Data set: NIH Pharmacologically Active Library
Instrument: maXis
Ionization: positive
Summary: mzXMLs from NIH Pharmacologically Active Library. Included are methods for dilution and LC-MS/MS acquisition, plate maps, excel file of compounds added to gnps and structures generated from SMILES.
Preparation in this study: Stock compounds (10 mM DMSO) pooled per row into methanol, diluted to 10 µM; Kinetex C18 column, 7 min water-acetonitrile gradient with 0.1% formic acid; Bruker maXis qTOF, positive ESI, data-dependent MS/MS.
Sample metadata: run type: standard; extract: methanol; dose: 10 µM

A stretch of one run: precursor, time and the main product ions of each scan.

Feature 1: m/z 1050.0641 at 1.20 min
strong, over 25%: 1005.944; 923.010; 845.343; 749.690; 733.117; 732.804; 712.606; 685.943; 675.970; 663.433; 647.924; 279.191; 136.071; 129.047; 107.965
weak, up to 25%: 943.984; 916.930; 904.575; 806.794; 565.865

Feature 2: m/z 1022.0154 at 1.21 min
strong, over 25%: 943.988
weak, up to 25%: 1016.735; 1005.994; 948.305; 948.090; 945.984; 944.992; 939.277; 905.969; 845.805; 790.850; 783.156; 772.188; 763.677; 757.031; 745.438; 700.742; 697.721; 659.772; 556.810; 529.490; 107.146; 101.001

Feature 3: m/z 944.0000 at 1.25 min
strong, over 25%: 943.990; 914.112; 771.382; 764.201; 690.695; 494.741; 451.481
weak, up to 25%: 941.154; 922.036; 866.088; 829.188; 822.993; 808.666; 777.647; 719.161; 719.033; 687.257; 679.681; 607.723; 569.811; 550.745; 532.761

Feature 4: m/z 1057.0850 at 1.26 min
strong, over 25%: 946.003; 943.987; 137.074; 136.071
weak, up to 25%: 1039.906; 1036.788; 997.597; 948.654; 945.715; 944.996; 922.024; 921.976; 843.637; 821.543; 819.445; 752.892; 705.953; 651.791; 553.664; 408.995; 391.854; 179.093; 132.900

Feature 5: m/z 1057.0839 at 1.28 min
strong, over 25%: 944.989; 943.983; 136.070
weak, up to 25%: 1021.966; 995.982; 978.584; 977.924; 946.982; 946.303; 946.025; 945.978; 945.127; 923.009; 878.851; 806.421; 801.550; 771.984; 722.089; 709.066; 488.809; 461.367; 453.263; 437.195; 412.153; 370.893; 164.914; 140.070; 137.082

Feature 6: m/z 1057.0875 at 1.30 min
strong, over 25%: 945.003; 943.993; 942.027; 384.380; 191.063; 136.071
weak, up to 25%: 1014.573; 1005.963; 951.041; 949.115; 946.707; 944.954; 944.118; 943.525; 928.908; 915.014; 827.710; 794.454; 793.815; 774.685; 758.878; 745.646; 713.753; 690.543; 590.743; 509.162; 279.028; 134.013

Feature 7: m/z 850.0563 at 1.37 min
strong, over 25%: 808.999; 807.987; 764.316; 693.967; 677.016; 676.002; 675.963; 663.956; 601.570; 544.957; 319.927; 317.944; 294.876; 259.942; 246.921; 236.952; 164.939
weak, up to 25%: 769.431; 767.257; 668.956; 607.732; 597.112; 464.716; 458.959; 431.276; 411.931; 309.960; 175.987

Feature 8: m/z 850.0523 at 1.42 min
strong, over 25%: 809.003; 808.007; 729.000; 689.680; 665.044; 605.017; 571.751; 564.942; 453.941; 443.779; 420.715; 365.919; 319.917; 303.917; 300.930; 240.924; 161.021; 132.992
weak, up to 25%: 808.887; 808.259; 676.001; 675.949; 631.353; 583.975; 571.660; 543.969; 537.388; 473.199

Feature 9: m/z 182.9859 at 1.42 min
strong, over 25%: 142.051; 126.960; 120.980; 112.956; 100.931; 98.960; 97.968

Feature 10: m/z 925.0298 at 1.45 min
strong, over 25%: 923.008; 922.010
weak, up to 25%: 791.994; 790.978; 789.992; 765.461; 678.970; 678.679; 677.971; 677.824; 675.991; 657.974; 635.956; 584.952; 566.670; 565.966; 565.566; 506.292; 474.954; 454.921; 452.556; 419.948; 351.079; 330.878; 321.929; 256.960; 234.959; 233.978

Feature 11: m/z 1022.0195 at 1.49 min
strong, over 25%: 1011.931; 952.546; 946.027; 943.991; 885.638; 637.092; 606.075; 107.963
weak, up to 25%: 957.245; 946.909; 944.991; 939.280; 938.103; 919.632; 885.821; 878.892; 871.608; 778.185; 750.049; 685.708; 683.042; 681.461; 679.914; 667.551; 665.757; 360.672

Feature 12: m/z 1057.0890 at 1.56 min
strong, over 25%: 944.797; 943.990; 136.074
weak, up to 25%: 1051.923; 1040.946; 977.974; 951.465; 949.692; 946.774; 946.003; 945.066; 945.004; 944.186; 943.922; 943.776; 941.600; 939.092; 915.984; 790.057; 775.644; 687.695; 634.744; 525.920; 487.872; 426.989; 283.246; 137.069; 136.091

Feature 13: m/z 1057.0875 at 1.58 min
strong, over 25%: 946.119; 945.025; 945.003; 944.002; 859.604; 730.371; 685.437; 627.797; 623.034; 247.932; 136.071; 135.005
weak, up to 25%: 1022.966; 945.966; 945.378; 944.161; 943.818; 939.494; 926.974; 923.675; 923.433; 824.906; 758.879; 738.591; 550.768; 545.707; 441.300; 369.029

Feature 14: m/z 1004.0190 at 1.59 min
strong, over 25%: 974.075; 969.731; 944.983; 944.002; 912.464; 901.996; 853.987; 846.917; 649.739; 631.498; 620.706; 517.803; 489.914; 411.091; 294.938; 215.059; 107.967
weak, up to 25%: 947.417; 945.941; 944.779; 862.518; 781.075; 710.742; 695.678; 114.993

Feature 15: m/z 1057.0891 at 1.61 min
strong, over 25%: 943.981; 136.071
weak, up to 25%: 1012.907; 1007.005; 951.926; 945.299; 945.103; 945.009; 944.941; 944.809; 943.354; 942.993; 934.857; 927.617; 922.012; 862.051; 850.460; 850.095; 840.148; 754.067; 738.949; 677.674; 605.091; 519.231; 393.865; 233.780; 115.111; 54.960

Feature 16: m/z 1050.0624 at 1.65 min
strong, over 25%: 1005.967; 991.915; 969.043; 923.003; 871.608; 790.006; 725.044; 563.131; 471.966; 301.164; 239.062; 160.966; 131.050; 130.058; 129.049
weak, up to 25%: 1010.943; 978.975; 865.056; 848.992; 813.013; 742.605; 737.585; 727.238; 705.635; 697.175; 526.522; 526.034; 132.987

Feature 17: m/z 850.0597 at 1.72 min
strong, over 25%: 809.997; 809.019; 808.965; 808.069; 807.992; 756.616; 675.975; 635.973; 629.744; 606.776; 600.741; 563.939; 544.267; 523.963; 443.993; 431.959; 391.940; 316.862; 315.850; 179.000
weak, up to 25%: 809.385; 637.057; 609.800; 563.972; 495.853; 471.935; 459.078; 376.831

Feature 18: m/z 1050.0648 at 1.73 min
strong, over 25%: 1008.572; 1006.980; 839.289; 775.738; 589.283; 545.907; 129.052; 114.099
weak, up to 25%: 1047.918; 945.629; 741.857; 733.990; 666.502; 509.364; 341.696

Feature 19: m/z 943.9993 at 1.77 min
strong, over 25%: 944.000; 507.502
weak, up to 25%: 935.247; 902.989; 788.664; 778.991; 775.971; 773.562; 762.727; 759.520; 756.660; 733.165; 721.052; 720.876; 719.636; 705.054; 700.659; 675.707; 616.948; 556.411; 540.480; 531.687; 421.319; 395.487; 385.153; 361.213; 201.045; 94.089

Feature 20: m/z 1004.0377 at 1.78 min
strong, over 25%: 943.980; 775.838; 768.659; 750.164; 680.683; 662.383; 291.081
weak, up to 25%: 901.984; 834.665; 696.681; 616.691; 388.673; 56.015

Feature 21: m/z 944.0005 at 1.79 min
strong, over 25%: 930.462; 922.042; 921.963; 883.560; 866.867; 829.795; 762.617; 712.690; 709.580; 683.375; 681.773; 677.446; 674.698; 672.858; 661.671; 654.660; 638.042; 565.173; 507.501; 432.840; 431.194; 250.093; 193.079
weak, up to 25%: 913.552; 671.383

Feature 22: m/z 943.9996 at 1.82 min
strong, over 25%: 935.867; 914.689; 863.073; 860.508; 844.255; 842.671; 785.152; 784.182; 775.655; 748.191; 747.674; 694.696; 678.881; 654.741; 620.051; 584.759; 572.522; 565.964; 452.001; 424.471; 363.927; 354.755; 343.239; 305.108; 275.098; 107.967
weak, up to 25%: 863.728; 728.677

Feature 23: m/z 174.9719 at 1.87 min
strong, over 25%: 158.954; 156.959; 149.024; 138.949; 132.148; 122.158; 115.964
weak, up to 25%: 120.940; 90.898

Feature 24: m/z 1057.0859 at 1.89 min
strong, over 25%: 945.989; 944.988; 943.989; 136.071
weak, up to 25%: 1052.872; 1039.950; 1012.970; 978.521; 954.728; 946.039; 944.106; 932.412; 928.702; 814.506; 757.218; 703.358; 696.975; 692.683; 635.967; 603.251; 577.108; 553.865; 356.019; 301.216; 280.909; 140.066; 133.120; 107.963

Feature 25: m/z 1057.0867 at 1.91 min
strong, over 25%: 943.993; 136.069
weak, up to 25%: 946.511; 946.027; 945.862; 945.002; 944.976; 944.952; 944.072; 922.985; 887.582; 871.644; 818.915; 797.341; 773.655; 744.662; 675.706; 675.406; 668.652; 596.884; 443.196; 301.126; 137.076; 134.964; 132.982; 123.944; 82.941

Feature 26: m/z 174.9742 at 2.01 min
strong, over 25%: 174.973; 138.949
weak, up to 25%: 156.962; 151.069; 140.950; 120.942; 116.970; 115.057; 106.855

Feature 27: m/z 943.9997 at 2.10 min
strong, over 25%: 943.988; 843.959; 790.666; 782.026
weak, up to 25%: 893.991; 801.814; 788.283; 751.718; 730.618; 578.754; 578.012; 577.045; 576.911; 61.001

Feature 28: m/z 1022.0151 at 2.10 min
strong, over 25%: 945.965; 944.975; 944.111; 944.012; 943.968; 903.807; 838.383; 753.836; 749.204; 739.007; 684.738; 619.214; 515.609; 183.008; 52.052
weak, up to 25%: 991.620; 988.401; 972.937; 945.029; 904.334; 840.961; 839.000; 755.679; 555.331; 293.910

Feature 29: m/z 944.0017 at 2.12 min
strong, over 25%: 932.697; 767.169; 764.772; 753.372; 752.902; 752.558; 751.041; 747.624; 707.735; 704.974; 653.992; 606.770; 596.713; 596.285; 554.806; 521.478; 498.999; 498.475; 485.798; 411.752; 209.110
weak, up to 25%: 223.160

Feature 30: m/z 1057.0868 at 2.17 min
strong, over 25%: 944.993; 943.991; 877.724; 738.494; 584.687; 518.818; 320.846; 137.074; 136.073; 136.050
weak, up to 25%: 1022.138; 972.149; 948.937; 946.480; 945.959; 944.613; 943.738; 922.024; 885.549; 872.572; 846.981; 808.988; 787.993; 748.948; 570.561; 260.146; 144.022; 125.853

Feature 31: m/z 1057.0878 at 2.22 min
strong, over 25%: 1039.943; 948.029; 945.071; 944.325; 943.992; 904.591; 878.632; 873.742; 872.565; 739.754; 720.725; 664.674; 589.887; 459.296; 139.080; 136.073
weak, up to 25%: 1021.932; 1019.981; 977.966; 946.969; 946.926; 945.995; 944.980; 850.610; 648.785; 627.991; 554.684; 460.926

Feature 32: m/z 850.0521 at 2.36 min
strong, over 25%: 808.994; 808.014; 807.996; 680.967; 563.962; 552.006; 538.066; 470.794; 432.935; 375.708; 359.947; 295.187; 271.958; 267.018
weak, up to 25%: 808.858; 694.806; 687.809; 571.722; 565.784; 533.271; 508.735; 478.147; 349.116

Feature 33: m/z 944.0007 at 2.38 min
strong, over 25%: 943.988
weak, up to 25%: 931.178; 921.975; 909.435; 888.495; 853.696; 799.629; 798.127; 782.816; 764.745; 746.662; 664.427; 625.749; 572.726; 549.363; 508.717; 480.483; 463.327; 449.668

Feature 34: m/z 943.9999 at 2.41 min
strong, over 25%: 943.987; 937.781; 719.759; 616.246
weak, up to 25%: 923.161; 908.380; 903.767; 789.990; 784.110; 753.968; 742.877; 732.697; 729.677; 713.312; 710.190; 700.711; 624.699; 621.788; 548.911; 522.220; 521.742; 519.045; 498.498; 451.853; 442.513; 375.720; 311.943

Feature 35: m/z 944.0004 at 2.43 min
strong, over 25%: 943.999; 687.649; 442.493; 322.839
weak, up to 25%: 925.830; 922.932; 902.081; 899.601; 863.612; 856.940; 848.445; 782.962; 753.084; 752.854; 662.486; 507.991; 498.503; 218.892

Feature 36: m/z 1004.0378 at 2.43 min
strong, over 25%: 944.986; 944.014; 943.970; 943.911; 808.622; 722.213; 657.704; 584.905; 177.016
weak, up to 25%: 944.100; 877.893; 865.549; 737.262; 673.164; 654.701; 602.016; 598.159; 329.236

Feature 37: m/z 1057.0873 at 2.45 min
strong, over 25%: 944.986; 944.002; 136.074
weak, up to 25%: 949.870; 948.416; 945.999; 944.436; 944.136; 943.757; 924.026; 891.958; 747.958; 693.716; 692.631; 653.622; 602.074; 578.754; 454.790; 243.815; 154.059

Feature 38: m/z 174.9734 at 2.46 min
strong, over 25%: 174.971; 138.952; 120.942; 106.989; 98.857; 74.936
weak, up to 25%: 114.878

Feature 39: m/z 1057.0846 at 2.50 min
strong, over 25%: 944.996; 943.998; 136.073
weak, up to 25%: 1042.706; 958.532; 949.575; 948.845; 947.687; 947.007; 946.022; 942.376; 873.696; 794.741; 773.683; 744.711; 653.723; 617.062; 533.354; 352.330; 347.141; 137.078; 134.994; 101.067

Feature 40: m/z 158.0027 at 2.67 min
strong, over 25%: 142.983; 142.013; 128.008; 116.974
weak, up to 25%: 115.107

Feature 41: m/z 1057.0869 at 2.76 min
strong, over 25%: 944.990; 943.985; 136.072
weak, up to 25%: 968.882; 949.507; 946.247; 946.015; 945.084; 939.201; 886.017; 870.715; 862.886; 818.670; 784.728; 770.436; 762.760; 717.966; 714.721; 677.777; 646.066; 538.542; 455.932; 365.839; 334.075; 308.079; 195.215; 137.074; 91.923

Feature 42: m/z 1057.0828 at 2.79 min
strong, over 25%: 944.989; 943.986; 943.848; 753.815; 585.934; 279.234; 137.078; 136.073
weak, up to 25%: 980.558; 962.010; 945.043; 944.754; 943.775; 798.830; 793.848; 665.044; 659.711; 627.787; 626.670; 545.660; 529.967; 489.927; 455.958; 337.116; 308.081; 308.074; 308.063; 121.063

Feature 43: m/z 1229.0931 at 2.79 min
strong, over 25%: 308.074
weak, up to 25%: 1097.003; 1009.735; 983.009; 944.056; 944.006; 939.780; 922.011; 877.441; 874.890; 815.324; 669.733; 666.744; 557.985; 506.950; 310.125; 310.073; 309.112; 309.073; 307.930; 304.149; 291.985; 282.807; 268.004; 267.125; 241.889; 226.961; 158.969

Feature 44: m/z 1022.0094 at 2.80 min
strong, over 25%: 944.996; 944.000; 918.063; 871.884; 808.841; 701.939; 672.843; 554.741; 478.012; 455.868; 375.885; 308.082; 226.943; 164.919; 158.964
weak, up to 25%: 1001.920; 985.856; 876.722; 588.819; 579.899; 494.568; 423.442; 322.871

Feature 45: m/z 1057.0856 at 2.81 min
strong, over 25%: 951.649; 946.030; 943.997; 883.802; 818.709; 791.791; 740.870; 688.713; 680.339; 604.009; 558.944; 510.406; 308.077; 249.313; 248.085; 137.081; 136.071; 114.099
weak, up to 25%: 951.366; 944.992; 869.857; 846.853; 837.703; 814.159; 493.873; 318.089; 301.216; 286.872

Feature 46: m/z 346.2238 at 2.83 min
strong, over 25%: 341.244; 284.074; 250.874; 233.996; 198.931; 177.024; 171.113; 128.976; 128.098; 102.092
weak, up to 25%: 309.130; 172.870; 144.144; 128.118; 65.890

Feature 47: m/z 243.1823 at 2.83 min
strong, over 25%: 190.060; 145.063; 144.077; 123.114; 102.090
weak, up to 25%: 184.163; 125.161; 118.998

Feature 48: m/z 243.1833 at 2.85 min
strong, over 25%: 123.116; 102.090
weak, up to 25%: 232.919; 221.925; 213.788; 184.168; 175.146; 145.126; 135.944; 128.928; 128.125; 128.105; 124.120; 122.112; 121.095; 118.995; 114.955; 110.976; 103.093; 102.111; 96.088; 90.951; 80.952; 78.980; 45.910

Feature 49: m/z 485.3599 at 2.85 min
strong, over 25%: 472.965; 446.857; 428.862; 428.833; 417.297; 410.865; 405.124; 375.041; 313.209; 302.204; 296.896; 227.117; 227.036; 184.168; 174.804; 128.107; 103.091; 102.087
weak, up to 25%: 463.666; 387.375; 169.951; 74.022

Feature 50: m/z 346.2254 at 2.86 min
strong, over 25%: 264.312; 240.878; 207.984; 187.064; 182.091; 123.121; 102.090
weak, up to 25%: 247.061; 205.236

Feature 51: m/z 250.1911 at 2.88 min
strong, over 25%: 203.119; 202.101; 198.934; 192.107; 167.990; 160.164; 146.053; 145.047; 144.070; 142.125; 136.073; 123.116; 116.107; 111.093; 110.094; 102.088; 57.029; 48.066
weak, up to 25%: 216.936; 210.804; 166.079; 137.022; 121.102; 116.140; 109.947; 95.093; 45.064
